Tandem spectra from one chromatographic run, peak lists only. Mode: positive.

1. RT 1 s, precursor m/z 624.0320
m/z	height
475.9933	0.03
477.9906	0.04
540.0034	0.15
558.0175	0.05
622.0284	1.00

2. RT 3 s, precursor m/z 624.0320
m/z	height
475.9923	0.04
477.9889	0.06
540.0052	0.10
558.0166	0.05
622.0294	1.00

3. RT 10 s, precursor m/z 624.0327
m/z	height
455.9873	0.04
475.9922	0.04
477.9901	0.06
540.0061	0.15
558.0154	0.05
622.0294	1.00
624.0292	0.03

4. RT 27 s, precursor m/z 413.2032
m/z	height
102.0501	0.05
110.0719	0.05
111.0710	0.06
115.0856	0.05
120.0815	0.07
129.0636	0.06
129.1016	0.11
130.0494	0.06
130.0865	0.06
136.0729	0.06
137.0438	0.15
143.1143	0.05
147.0745	0.07
147.1166	0.08
152.0552	0.07
155.0807	0.05
167.0839	0.05
175.1173	0.09
181.0954	0.14
182.0799	0.06
187.1071	1.00
188.1109	0.07
199.1065	0.29
200.1043	0.06
204.1320	0.06
209.0882	0.08
209.1389	0.08
227.1034	0.11
234.1535	0.05
241.1331	0.07
244.1676	0.05
258.1429	0.07
264.0990	0.05
272.1678	0.05
298.1385	0.06
301.1882	0.05

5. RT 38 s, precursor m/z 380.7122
m/z	height
100.0759	0.05
102.0549	0.06
110.0692	0.04
113.0691	0.04
120.0831	0.04
129.0660	0.04
129.1026	0.07
130.0845	0.04
130.1016	0.04
136.0630	0.19
145.0971	0.12
147.0779	0.03
147.1129	0.04
148.0624	0.04
152.1089	0.03
155.0788	0.06
156.0782	0.03
162.0774	0.20
173.0920	0.17
188.0570	0.18
192.0492	0.19
201.0877	0.04
206.0665	0.11
234.0616	0.14
252.0721	1.00
258.1063	0.05
260.1928	0.05
329.1446	0.05
371.2268	0.04

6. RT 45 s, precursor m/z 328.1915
m/z	height
110.0693	0.62
125.0685	0.45
126.0680	0.20
126.0883	0.19
127.0885	0.20
129.1015	0.79
130.0861	0.53
136.0758	0.20
138.0610	0.22
141.0978	0.29
147.1098	0.73
150.0542	0.25
155.0811	0.52
156.0781	0.20
166.1211	0.24
175.1162	0.48
177.0666	0.23
183.1508	0.38
193.1319	0.54
195.0760	0.27
195.1145	0.39
197.1269	0.31
204.1117	0.19
209.0887	0.25
216.1329	0.35
220.1446	0.20
221.1263	0.73
234.1436	1.00
240.1320	0.26
249.1238	0.20
263.1389	0.36
272.1744	0.30
282.1064	0.20
285.2842	0.27
291.1324	0.55
291.1606	0.21

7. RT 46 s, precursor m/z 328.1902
m/z	height
96.0852	0.17
110.0703	0.25
114.0711	0.15
120.0794	0.33
121.0792	0.16
122.0228	0.15
125.0701	0.24
126.0939	0.16
129.1029	0.49
130.0834	0.44
136.0734	0.16
139.0854	0.18
143.1189	0.19
147.1106	0.48
153.0914	0.20
157.0965	0.25
166.0874	0.19
175.1176	0.28
183.1452	0.23
193.1323	0.44
195.0750	0.27
197.1304	0.20
199.1098	0.20
201.1212	0.17
204.1335	0.19
212.1071	0.17
216.1273	0.15
217.1161	0.16
221.1286	0.63
222.1316	0.16
225.1270	0.16
234.1441	1.00
235.1485	0.21
263.1403	0.54
291.1357	0.30
313.1915	0.19

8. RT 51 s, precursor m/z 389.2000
m/z	height
110.0720	0.31
120.0800	0.49
124.0402	0.15
129.0659	0.15
129.1004	0.46
129.1380	0.13
130.0873	0.23
136.0750	0.12
140.0784	0.12
141.0668	0.19
143.0809	0.11
147.1117	0.25
155.0799	0.13
157.1306	0.12
159.0762	1.00
169.0974	0.12
171.1128	0.15
175.1188	0.14
183.1482	0.34
187.0692	0.32
195.0764	0.13
196.1419	0.14
197.1277	0.18
201.1250	0.16
203.1054	0.19
207.1172	0.13
211.1191	0.14
215.1388	0.12
223.1546	0.19
226.1183	0.19
240.1027	0.11
243.1287	0.14
248.1598	0.14
258.1463	0.21
331.1883	0.12
387.2924	0.24

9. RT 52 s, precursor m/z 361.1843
m/z	height
110.0716	0.42
112.0392	0.29
116.0699	0.30
129.1039	0.82
130.0856	0.49
132.1013	0.28
136.0645	0.89
137.0660	0.28
143.1184	0.68
147.1155	0.49
148.0615	0.28
154.0513	0.29
157.0570	0.29
157.0984	0.30
157.1330	0.30
158.0910	1.00
172.1092	0.32
173.0906	0.71
173.1270	0.64
175.1153	1.00
176.0786	0.29
177.0827	0.30
179.0968	0.31
185.0525	0.32
185.1629	0.46
197.1037	0.53
197.1268	0.49
198.1250	0.31
201.1059	0.30
207.0775	0.33
213.1597	0.33
215.1123	0.57
254.1089	0.28
258.1420	0.36
294.1332	0.30
326.1309	0.35

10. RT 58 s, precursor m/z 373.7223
m/z	height
113.0710	0.40
120.0802	0.26
129.0658	0.30
129.1021	0.95
130.0480	0.37
130.0870	0.76
131.0817	0.38
141.0677	0.48
147.0753	0.39
147.1122	0.66
155.0800	0.23
159.0751	0.25
169.1327	0.23
173.1297	0.26
175.1196	0.27
183.1125	0.28
183.1494	0.30
184.1063	0.44
185.0911	0.33
185.1652	0.58
187.1068	0.27
187.1414	0.48
211.1070	0.46
212.1018	0.41
213.0861	0.26
213.1590	0.33
215.1375	0.27
226.1555	0.35
228.1333	0.40
230.1503	0.30
248.1603	1.00
254.1491	0.26
260.1582	0.23
341.1814	0.23
358.2070	0.77
359.1906	0.75

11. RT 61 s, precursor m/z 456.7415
m/z	height
110.0690	1.00
120.0786	0.30
129.1018	0.74
130.0873	0.53
136.0741	0.36
143.0834	0.31
147.0759	0.39
147.1116	0.56
164.1171	0.27
166.0617	0.78
166.0848	0.47
175.1201	0.31
177.1234	0.28
178.1321	0.36
181.1007	0.32
187.0687	0.41
187.1079	0.37
201.1198	0.28
209.1409	0.61
215.1377	0.35
217.0837	0.26
220.1078	0.71
223.1562	0.48
237.1340	0.54
238.1368	0.38
244.1266	0.45
251.1499	0.58
252.1067	0.35
255.1412	0.27
257.1230	0.29
258.1432	0.46
276.1492	0.30
288.1159	0.28
350.2196	0.31
370.1281	0.25
407.2044	0.26

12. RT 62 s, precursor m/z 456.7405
m/z	height
110.0708	1.00
120.0811	0.22
129.1028	0.62
130.0854	0.22
147.1132	0.34
164.1163	0.33
166.0607	0.68
166.0848	0.18
167.0798	0.20
169.0958	0.28
171.0811	0.21
175.1180	0.21
178.1309	0.29
186.1175	0.15
197.1251	0.18
201.1234	0.15
215.1413	0.19
217.0785	0.24
220.1090	0.26
221.1143	0.23
223.1523	0.19
237.1329	0.62
238.1387	0.15
240.1292	0.22
244.1294	0.27
251.1476	0.33
258.1451	0.24
269.1256	0.17
276.1508	0.23
287.1516	0.15
308.1339	0.15
339.2355	0.16
346.0990	0.17
347.1858	0.15
350.2184	0.18
407.2109	0.32

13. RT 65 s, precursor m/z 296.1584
m/z	height
102.0568	0.09
103.0525	0.10
110.0729	0.07
111.0725	0.05
116.0731	0.06
119.0505	0.07
120.0805	1.00
121.0845	0.18
129.1038	0.09
130.0858	0.07
136.0639	0.18
141.0350	0.05
147.0403	0.07
157.1067	0.07
158.0919	0.09
159.0905	0.05
165.0540	0.10
166.0576	0.05
166.0854	0.53
167.0889	0.05
170.0561	0.06
177.0759	0.05
186.0918	0.08
187.0702	0.06
188.1115	0.06
195.0902	0.05
199.1169	0.07
207.0938	0.05
209.0999	0.07
227.1133	0.06
231.1107	0.16
236.0943	0.06
244.1681	0.06
250.0832	0.05
257.2415	0.07
296.1591	0.10

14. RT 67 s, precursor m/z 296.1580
m/z	height
101.0726	0.04
102.0547	0.10
103.0528	0.16
104.0466	0.04
110.0713	0.11
119.0555	0.04
120.0804	1.00
121.0867	0.12
123.0419	0.09
129.1050	0.06
130.0867	0.04
136.0695	0.18
141.1012	0.08
146.0229	0.04
147.1102	0.07
149.0609	0.10
150.9018	0.04
153.0757	0.04
166.0850	0.31
167.0892	0.08
168.0754	0.04
170.1271	0.04
181.0974	0.04
186.0890	0.05
210.0872	0.04
211.0103	0.04
213.0997	0.04
214.0915	0.05
217.1102	0.04
224.1368	0.04
231.1128	0.20
232.1140	0.04
247.0814	0.04
267.1104	0.04
278.1653	0.05
296.1591	0.25

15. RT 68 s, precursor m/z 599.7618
m/z	height
102.0557	0.10
129.1011	0.12
136.0762	1.00
137.0803	0.23
173.0512	0.11
175.0731	0.09
183.0658	0.10
183.1049	0.09
187.1067	0.13
200.0967	0.11
201.1158	0.14
203.0674	0.12
205.0976	0.12
216.1341	0.14
217.0896	0.12
231.0845	0.10
234.1405	0.16
235.1470	0.19
258.1167	0.10
272.1225	0.15
296.1523	0.11
298.1006	0.13
300.1561	0.11
302.0986	0.26
311.1315	0.13
339.2023	0.09
345.1789	0.11
348.1221	0.09
360.1465	0.10
383.1251	0.09
399.1809	0.11
426.7786	0.10
486.7194	0.10
550.2239	0.09
562.2614	0.19
572.2841	0.09

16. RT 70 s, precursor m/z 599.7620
m/z	height
129.0992	0.13
130.0497	0.13
136.0750	1.00
155.0816	0.12
157.0567	0.10
173.0519	0.30
175.0714	0.13
183.0833	0.10
185.0602	0.13
199.1113	0.10
200.0971	0.24
201.0883	0.12
217.0815	0.16
226.1195	0.10
234.1465	0.16
235.1429	0.13
251.1018	0.12
259.0903	0.11
272.1259	0.10
282.1478	0.12
301.1735	0.10
302.0976	0.12
339.1980	0.12
345.1780	0.18
348.1203	0.18
354.1477	0.11
360.1302	0.17
365.1648	0.09
366.1307	0.12
373.1324	0.20
433.2457	0.18
459.1848	0.11
481.1822	0.14
483.7469	0.11
495.2746	0.15
513.1857	0.10

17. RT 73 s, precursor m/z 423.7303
m/z	height
96.0793	0.20
102.0553	0.37
103.0527	0.18
110.0701	0.26
112.0862	0.20
120.0808	1.00
129.1022	0.91
136.0756	0.62
141.1129	0.18
166.0849	0.19
178.1339	0.20
184.0688	0.16
189.1241	0.15
191.1170	0.27
201.1213	0.26
207.1138	0.45
212.1322	0.16
213.0918	0.15
219.1157	0.17
227.1007	0.16
231.1318	0.15
245.0792	0.22
246.1185	0.16
248.1580	0.24
256.1440	0.18
258.1475	0.17
289.0918	0.18
316.1205	0.18
329.1284	0.22
335.1639	0.15
343.2044	0.30
358.1988	0.21
358.2385	0.16
365.1854	0.19
376.2539	0.17
386.1960	0.16

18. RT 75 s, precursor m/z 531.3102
m/z	height
102.0551	0.17
115.0463	0.17
129.1008	1.00
161.0919	0.24
171.1136	0.17
183.1113	0.24
186.1207	0.21
187.1438	0.27
194.0924	0.16
195.1129	0.19
198.0944	0.14
209.1018	0.19
213.1431	0.14
215.1378	0.23
242.1838	0.21
244.1711	0.14
249.0972	0.15
252.1057	0.17
267.1089	0.33
272.1667	0.18
279.1347	0.23
283.1428	0.28
300.1528	0.27
301.1068	0.14
301.1511	0.19
302.1491	0.16
315.1695	0.16
326.1458	0.16
331.2007	0.14
338.1621	0.16
404.7091	0.15
410.1242	0.16
414.2241	0.25
441.1836	0.15
461.5562	0.14
531.3077	0.23

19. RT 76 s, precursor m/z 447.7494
m/z	height
101.0714	0.30
110.0702	0.23
129.0631	0.20
129.1017	0.56
130.0865	0.34
142.1206	0.21
147.1148	0.18
148.1130	0.21
155.0870	0.20
157.0595	0.32
158.0983	0.30
171.1149	0.27
175.0818	0.24
183.0726	0.17
183.1096	0.18
187.1433	1.00
197.1255	0.23
200.0987	0.21
200.1362	0.19
201.0852	0.28
201.1213	0.20
202.1160	0.26
212.1391	0.22
215.1393	0.21
219.0800	0.18
220.0843	0.20
221.1060	0.21
229.1124	0.19
240.1343	0.23
241.0778	0.29
243.1418	0.17
249.1255	0.20
258.1429	0.38
396.1548	0.20
405.2148	0.18
423.2226	0.19

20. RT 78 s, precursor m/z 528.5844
m/z	height
110.0691	0.32
123.0419	0.18
129.1008	0.23
136.0786	0.28
147.1111	0.23
184.1103	0.24
186.1217	0.20
187.1047	0.22
187.1439	1.00
197.1237	0.38
203.1029	0.24
209.0961	0.25
215.1384	0.24
229.1542	0.33
243.1614	0.30
249.1173	0.22
262.1490	0.25
267.1102	0.26
279.1331	0.71
280.1314	0.39
300.1543	0.40
311.1427	0.23
323.1464	0.21
337.1748	0.20
339.1494	0.23
355.8112	0.21
363.9890	0.20
369.0375	0.20
403.2332	0.20
416.2111	0.19
440.2021	0.23
455.8829	0.20
456.1823	0.20
465.1507	0.19
489.7582	0.20
526.2682	0.21

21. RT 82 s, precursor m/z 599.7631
m/z	height
126.0546	0.07
129.1024	0.07
130.0478	0.10
136.0757	1.00
137.0771	0.17
141.1057	0.05
145.0583	0.06
147.1105	0.11
169.0994	0.07
173.0560	0.09
174.0563	0.06
175.0702	0.16
185.0527	0.09
188.1061	0.05
203.0662	0.18
215.1417	0.05
223.1051	0.11
229.1206	0.06
234.1488	0.11
235.1449	0.12
245.0711	0.06
272.1183	0.09
298.0977	0.06
302.0943	0.21
316.1129	0.05
320.1200	0.05
338.1329	0.06
344.1963	0.08
345.1758	0.15
348.1192	0.11
355.1327	0.06
360.1491	0.05
366.1285	0.14
401.1600	0.07
433.2439	0.08
562.2889	0.06

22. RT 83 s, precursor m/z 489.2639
m/z	height
110.0715	0.51
129.1013	0.32
130.0496	0.22
130.0838	0.25
132.1041	0.21
141.1001	0.23
145.0607	0.40
159.0782	0.38
170.0747	0.31
171.1110	0.63
173.1271	0.29
175.1074	0.57
183.1145	0.22
184.0721	0.44
187.0745	0.23
187.1056	0.22
199.0750	0.22
199.1073	0.32
202.0814	0.29
209.0919	0.22
213.0894	0.21
217.0800	0.22
219.1354	0.28
232.1274	1.00
242.1466	0.24
259.0956	0.37
260.1086	0.36
263.1129	0.24
273.1620	0.25
283.1377	0.24
301.1606	0.21
319.1617	0.32
340.1745	0.20
354.1688	0.20
372.1876	0.20
489.2658	0.22

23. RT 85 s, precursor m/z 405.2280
m/z	height
110.0698	0.12
120.0797	0.29
128.1051	0.12
129.1025	0.14
130.1033	0.09
136.0746	0.10
145.0980	0.08
157.1304	0.08
158.0897	0.09
159.0763	0.09
159.1113	0.25
167.0893	0.09
170.0577	0.10
173.0874	0.13
173.1278	1.00
174.1306	0.11
175.0729	0.08
175.1167	0.15
185.0585	0.08
185.1655	0.08
187.1050	0.15
187.1426	0.08
188.0841	0.10
189.0861	0.13
201.1202	0.39
203.1020	0.09
205.1196	0.19
217.0779	0.09
219.0994	0.08
224.1116	0.08
276.1641	0.13
288.1994	0.10
305.1795	0.11
336.8058	0.08
337.1976	0.08
339.1328	0.09

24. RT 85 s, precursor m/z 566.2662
m/z	height
90.1176	0.17
102.0579	0.18
110.0261	0.15
136.0748	0.25
156.0980	0.17
175.1202	0.16
183.1122	0.17
201.1218	1.00
202.1292	0.18
203.0988	0.20
209.1032	0.25
215.1158	0.25
229.1162	0.54
231.1006	0.22
241.0866	0.22
246.0865	0.16
254.9292	0.17
255.0723	0.16
279.1349	0.37
310.0934	0.18
310.1724	0.21
320.1106	0.16
338.1549	0.16
345.7991	0.17
346.1877	0.19
358.1705	0.25
389.1999	0.16
401.3969	0.16
414.1812	0.16
455.4072	0.16
458.1465	0.17
496.2054	0.18
511.5999	0.15
517.2743	0.17
528.2726	0.17
566.2678	0.19

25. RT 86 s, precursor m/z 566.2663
m/z	height
102.0562	0.24
128.1051	0.18
129.0991	0.15
140.0935	0.16
158.0900	0.19
167.0881	0.17
175.1171	0.25
181.1053	0.15
201.1216	1.00
202.1296	0.20
216.0977	0.43
229.1193	0.63
231.0936	0.27
241.0867	0.21
259.1010	0.14
279.1317	0.25
282.1809	0.21
300.1147	0.15
311.1440	0.21
312.1206	0.19
316.0464	0.14
316.1136	0.23
321.0548	0.15
333.0723	0.15
346.1869	0.29
362.6953	0.14
380.1616	0.18
381.1168	0.15
421.1657	0.15
452.2132	0.29
459.1863	0.14
465.3917	0.15
474.2212	0.14
532.2321	0.16
546.2657	0.14
559.7463	0.15

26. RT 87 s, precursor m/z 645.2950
m/z	height
125.0709	0.16
128.0826	0.12
129.1040	0.21
130.0869	0.14
147.1128	0.27
183.1490	0.30
185.0910	1.00
186.0951	0.12
186.1208	0.13
196.0586	0.42
213.0849	0.85
214.0863	0.17
230.1519	0.15
245.0782	0.15
248.1615	0.46
249.1652	0.17
259.0959	0.12
270.1527	0.12
298.1732	0.12
326.1677	0.25
339.2004	0.13
342.1668	0.15
359.1851	0.25
360.1463	0.12
360.1924	0.15
377.1970	0.17
442.1595	0.15
459.1807	0.13
460.1645	0.16
506.2454	0.25
568.2465	0.14
588.2876	0.20
621.2640	0.18
636.7629	0.12
637.2774	0.12
645.3008	0.40

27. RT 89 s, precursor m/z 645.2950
m/z	height
125.0686	0.22
129.1031	0.16
147.1100	0.13
167.0818	0.20
171.0812	0.18
183.1483	0.53
185.0921	0.83
196.0587	0.30
198.0859	0.18
213.0850	1.00
216.0982	0.24
226.0752	0.12
230.1459	0.20
242.1549	0.21
248.1587	0.28
249.1662	0.16
259.0944	0.13
308.1577	0.17
309.1202	0.16
326.1660	0.40
331.1237	0.14
339.1971	0.17
359.1922	0.33
377.2006	0.21
424.1510	0.15
454.2309	0.34
457.1523	0.13
460.1762	0.17
506.2414	0.18
570.2193	0.20
571.2041	0.22
587.7830	0.17
621.2727	0.17
622.2689	0.13
637.2897	0.16
645.2932	0.78

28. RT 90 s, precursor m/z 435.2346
m/z	height
110.0712	0.57
111.0870	0.18
125.0711	0.23
129.1009	0.38
136.0775	0.25
140.0696	0.48
141.0632	0.18
141.1021	0.19
143.1156	0.18
147.1136	0.23
159.0738	0.19
161.0927	0.16
167.0834	0.22
168.0666	0.18
169.0974	0.20
171.1123	0.20
175.1211	0.17
183.1489	0.35
187.0706	0.23
187.0938	0.24
187.1440	0.25
196.1023	0.17
201.1208	0.28
203.1011	1.00
210.1590	0.17
211.1397	0.17
226.1557	0.18
231.0963	0.44
244.1626	0.84
245.1680	0.29
266.1247	0.18
267.1154	0.20
271.0905	0.35
325.1871	0.17
326.1949	0.17
358.2085	0.17

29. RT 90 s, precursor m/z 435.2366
m/z	height
102.0541	0.38
110.0707	0.44
126.0919	0.22
129.1001	0.52
140.0708	0.54
141.1017	0.33
155.0823	0.24
159.0790	0.27
166.0458	0.24
169.0974	0.61
173.0892	0.26
183.1469	0.60
185.0918	0.32
187.0683	0.30
188.0714	0.34
203.0997	0.97
211.1455	0.58
215.1341	0.24
217.0815	0.32
230.1084	0.23
231.1003	0.24
239.1014	0.24
244.1667	1.00
255.1040	0.29
271.0860	0.28
278.1388	0.26
281.1135	0.27
296.1555	0.40
298.1421	0.37
313.1849	0.38
325.1810	0.43
332.1106	0.23
341.1793	0.23
351.2144	0.27
361.2011	0.25
379.1929	0.27

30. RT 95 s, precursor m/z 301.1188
m/z	height
110.0695	0.25
111.0879	0.09
112.0882	0.09
122.0690	0.09
129.0986	0.09
130.0672	0.12
130.0956	0.12
138.0757	0.09
139.9828	0.10
141.1012	0.15
142.1153	0.09
143.1122	0.09
147.1113	0.16
148.9741	0.11
158.0963	0.09
171.0516	0.13
175.0848	0.10
175.1196	0.11
183.0755	0.09
185.0206	0.12
187.1400	0.10
192.1895	0.09
197.0650	0.09
199.0509	0.10
213.0882	0.10
214.0886	0.09
215.1406	0.09
219.1503	0.09
225.1589	0.14
250.0950	0.18
251.1504	0.12
255.1867	0.10
264.0692	0.09
280.1276	0.15
283.1078	0.12
301.1193	1.00

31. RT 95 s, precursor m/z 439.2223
m/z	height
102.0526	0.17
110.0721	1.00
120.0812	0.28
126.0919	0.30
129.1023	0.27
136.0774	0.25
143.1152	0.34
155.0828	0.18
158.0927	0.27
162.1018	0.31
167.1153	0.26
173.1346	0.19
175.1217	0.18
180.0769	0.18
195.0763	0.25
199.1101	0.20
207.1118	0.20
211.1174	0.18
214.1507	0.18
215.1385	0.69
224.0942	0.18
227.1029	0.37
228.0984	0.19
231.1041	0.19
233.1099	0.23
235.1075	0.18
239.1145	0.19
240.1374	0.18
242.1517	0.19
267.1077	0.27
294.0957	0.20
314.1907	0.19
352.1901	0.28
356.1429	0.32
378.1410	0.20
396.1511	0.22

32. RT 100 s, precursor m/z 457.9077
m/z	height
120.0807	0.34
129.1003	0.79
139.0825	0.22
140.0694	0.24
141.0665	0.22
147.1154	0.23
150.0545	0.24
155.0804	0.23
157.0970	0.31
159.0770	0.34
162.1016	0.24
171.1151	0.21
173.1248	0.23
181.0653	0.25
183.1133	0.33
183.1474	0.21
185.0937	0.52
195.0758	0.46
203.1017	0.90
212.0985	0.21
226.1247	0.42
230.1117	0.36
231.0963	0.23
234.1441	0.96
235.1079	0.21
243.1333	0.21
244.1301	0.23
249.1237	0.24
258.1449	0.26
286.1765	0.39
288.1181	0.23
331.1953	1.00
332.1987	0.33
333.1513	0.21
355.1705	0.26
452.2141	0.29

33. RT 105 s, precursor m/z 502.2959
m/z	height
111.0912	0.14
120.0793	0.11
129.0972	0.14
141.1005	0.12
157.0926	0.11
158.0921	0.19
159.0900	0.13
159.1136	0.14
169.0578	0.11
171.1123	0.13
175.1182	0.40
183.1447	0.17
184.1175	0.15
185.0915	0.12
187.1105	0.20
187.1440	0.24
197.0922	0.12
200.1369	0.17
213.1294	0.11
215.0992	0.22
215.1348	0.24
216.1041	0.11
227.1795	0.17
244.1290	0.16
256.1615	0.10
257.1566	0.10
271.1689	0.15
274.1399	0.18
302.1700	0.20
303.1692	0.12
372.2253	0.12
373.2331	0.11
435.7680	0.10
496.2157	0.10
500.3453	0.17
502.2975	1.00

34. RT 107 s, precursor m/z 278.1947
m/z	height
110.0722	0.23
117.0984	0.14
118.0674	0.21
120.0828	0.22
129.1018	1.00
130.0859	0.18
132.0852	0.20
137.1178	0.16
142.0220	0.14
142.0864	0.23
143.1183	0.16
144.0288	0.17
146.0580	0.35
147.9629	0.19
148.1203	0.15
149.0732	0.16
153.0707	0.14
154.0456	0.17
157.1300	0.14
158.0865	0.15
162.0558	0.14
165.0516	0.16
169.0764	0.15
171.0368	0.15
173.0809	0.17
175.1150	0.24
180.1157	0.16
183.1412	0.19
188.0705	0.38
193.9400	0.17
215.1374	0.81
225.0136	0.14
226.0358	0.15
227.1658	0.14
234.1351	0.27
236.0772	0.17

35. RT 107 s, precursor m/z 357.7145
m/z	height
110.0700	0.27
113.0706	0.28
114.0888	0.25
116.0700	0.21
127.0509	0.22
129.0625	0.24
129.1040	0.59
130.0920	0.36
130.0990	0.48
136.0759	0.25
140.0733	0.27
141.0688	0.40
147.1108	0.29
157.0960	0.30
158.0888	1.00
159.1128	0.83
167.0804	0.32
167.1163	0.24
171.1082	0.27
173.1304	0.32
175.1188	0.43
185.0965	0.21
187.1093	0.36
196.1433	0.46
197.1280	0.43
211.1102	0.23
214.1569	0.33
226.1232	0.28
228.1358	0.25
229.1378	0.38
244.1628	0.82
254.1685	0.23
275.1179	0.21
299.1675	0.25
331.2025	0.32
345.2168	0.27

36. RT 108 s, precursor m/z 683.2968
m/z	height
141.0610	0.10
145.0575	0.18
155.0777	0.12
166.0878	0.15
198.0868	0.16
216.0970	0.20
231.0905	0.10
232.0880	0.16
235.1062	0.08
253.1149	0.18
255.1093	0.08
269.1362	0.11
287.1332	0.10
288.9803	0.08
331.1958	0.10
346.1729	0.09
356.1653	0.13
360.1493	0.10
374.1681	0.15
393.9672	0.09
398.1752	0.12
413.1833	0.09
431.1840	0.13
477.9798	0.08
501.2054	0.08
507.2159	0.10
509.7830	0.16
525.2318	0.09
552.8740	0.08
554.6912	0.10
557.9960	0.08
622.0257	1.00
623.0345	0.28
647.2719	0.08
665.2932	0.09
683.2937	0.23

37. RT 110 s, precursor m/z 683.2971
m/z	height
145.0625	0.12
166.0879	0.09
187.0740	0.10
198.0878	0.11
216.0980	0.14
223.0813	0.10
253.1173	0.08
259.1443	0.09
285.1193	0.21
287.1295	0.14
297.1264	0.07
299.1746	0.11
331.2009	0.07
342.1362	0.08
356.1601	0.12
357.1550	0.07
360.1434	0.08
374.1673	0.08
375.1508	0.09
379.1562	0.07
425.1933	0.08
429.1668	0.09
432.1880	0.07
450.1789	0.07
482.1956	0.08
483.2057	0.08
500.2103	0.12
519.2181	0.08
525.2119	0.07
540.0004	0.10
540.0432	0.08
622.0263	1.00
623.0226	0.16
623.0347	0.13
665.2643	0.11
683.2988	0.17

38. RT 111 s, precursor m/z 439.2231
m/z	height
93.0439	0.16
101.0692	0.12
104.0554	0.13
110.0711	0.99
111.0767	0.25
120.0819	0.17
136.0800	0.15
143.1180	0.46
144.1187	0.16
156.0792	0.20
162.1005	0.33
166.0620	0.15
169.1352	0.16
171.1135	0.17
175.1166	0.21
190.0968	0.12
199.1086	0.42
200.1158	0.13
212.1115	0.13
215.1391	1.00
216.1441	0.16
221.1025	0.34
227.1023	0.61
235.1210	0.18
239.1143	0.25
249.0965	0.32
250.0867	0.16
267.1078	0.53
297.1231	0.12
316.1780	0.13
354.1706	0.58
354.6737	0.12
356.1436	0.37
378.1403	0.16
396.1497	0.23
424.1472	0.30

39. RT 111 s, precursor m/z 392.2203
m/z	height
110.0721	0.08
129.1019	0.15
130.0532	0.08
130.0844	0.12
136.0702	0.12
142.0582	0.12
147.1125	0.25
148.1151	0.08
149.0237	0.10
156.0757	0.10
166.0848	0.11
170.0565	0.11
171.1126	0.23
181.0948	0.10
183.1111	0.08
183.1473	0.08
184.0717	0.34
185.0787	0.08
195.0404	0.20
199.1071	0.18
200.1420	0.09
212.0685	0.09
212.1042	0.08
226.1517	0.11
234.1200	0.08
238.1191	0.15
244.1644	1.00
245.1682	0.12
263.1014	0.10
267.1125	0.08
275.1403	0.08
301.1837	0.08
308.1233	0.13
345.2138	0.12
346.2183	0.13
355.1953	0.15

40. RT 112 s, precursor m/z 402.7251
m/z	height
102.0552	0.35
104.0523	0.25
110.0712	0.30
116.0683	0.27
120.0817	0.40
129.1016	1.00
130.0887	0.23
136.0742	0.37
141.0671	0.28
144.0641	0.41
147.1109	0.37
158.0926	0.23
159.0921	0.26
166.0516	0.25
166.0848	0.45
173.1259	0.33
185.1263	0.28
187.1066	0.53
187.1411	0.60
189.0904	0.25
196.0716	0.33
203.1026	0.36
211.1059	0.24
212.1438	0.27
215.0997	0.34
215.1383	0.32
226.1156	0.37
230.1516	0.24
231.1010	0.25
231.1519	0.37
238.0848	0.25
255.1029	0.26
262.1401	0.29
272.1396	0.35
289.1644	0.29
341.1402	0.25

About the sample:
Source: Mus musculus
Instrument: maXis
Preparation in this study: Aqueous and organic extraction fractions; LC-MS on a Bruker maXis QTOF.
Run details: extract: aqueous
Study: Mouse dataset
